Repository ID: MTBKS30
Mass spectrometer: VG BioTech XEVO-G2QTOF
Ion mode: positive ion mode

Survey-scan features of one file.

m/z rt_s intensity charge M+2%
142.122 82 5.6e1 - -
447.114 174 4.6e2 - -
355.101 185 1.9e2 - -
164.042 185 8.5e1 - -
559.112 186 3.1e2 2 -
378.989 186 7.3e1 - -
145.030 202 7.2e1 - -
163.038 203 9.9e2 - -
916.254 228 4.3e2 - -
916.227 229 2.6e2 - -
133.098 262 2.5e2 - -
607.145 303 5.0e2 - -
509.165 303 1.2e2 - -
527.193 303 8.4e1 - -
625.162 303 5.7e1 - -
607.153 303 5.6e2 - -
609.167 303 4.7e1 - -
608.140 304 1.8e2 - -
527.180 304 1.0e2 - -
509.189 309 3.3e2 - -
493.187 317 2.8e2 - -
512.203 321 6.3e1 - -
509.178 325 1.1e2 - -
509.184 328 1.4e2 - -
546.201 329 7.7e1 - -
527.190 331 2.9e2 - -
463.178 331 7.3e1 - -
483.200 350 1.8e3 1 -
1137.363 350 1.4e3 - -
529.207 351 1.4e3 1 -
1021.381 351 3.1e2 1 -
1119.356 351 6.3e1 - -
511.198 352 5.7e2 - -
465.186 352 8.9e1 - -
528.215 352 2.4e1 - -
1138.366 352 7.7e2 1 -
1040.391 352 2.0e2 - -
1021.408 354 9.7e1 - -
485.225 354 3.8e1 - -
493.185 399 4.2e2 - -
142.963 657 5.5e1 - -
99.970 658 2.0e1 - -
226.178 660 6.1e1 - -
182.986 660 1.2e2 - -
97.968 662 2.1e2 - -
93.070 662 9.3e1 - -
97.972 662 1.8e2 - -
141.958 664 6.6e2 - -
225.167 665 1.4e2 - -
98.973 665 2.9e1 - -
224.163 665 4.9e2 - -
124.111 666 2.4e2 - -
97.967 693 2.1e2 - -
97.973 702 7.3e1 - -
141.959 717 5.3e2 - -
97.972 790 5.3e1 - -
141.956 791 2.1e2 - -
141.959 811 1.2e2 - -
97.971 816 3.8e1 - -
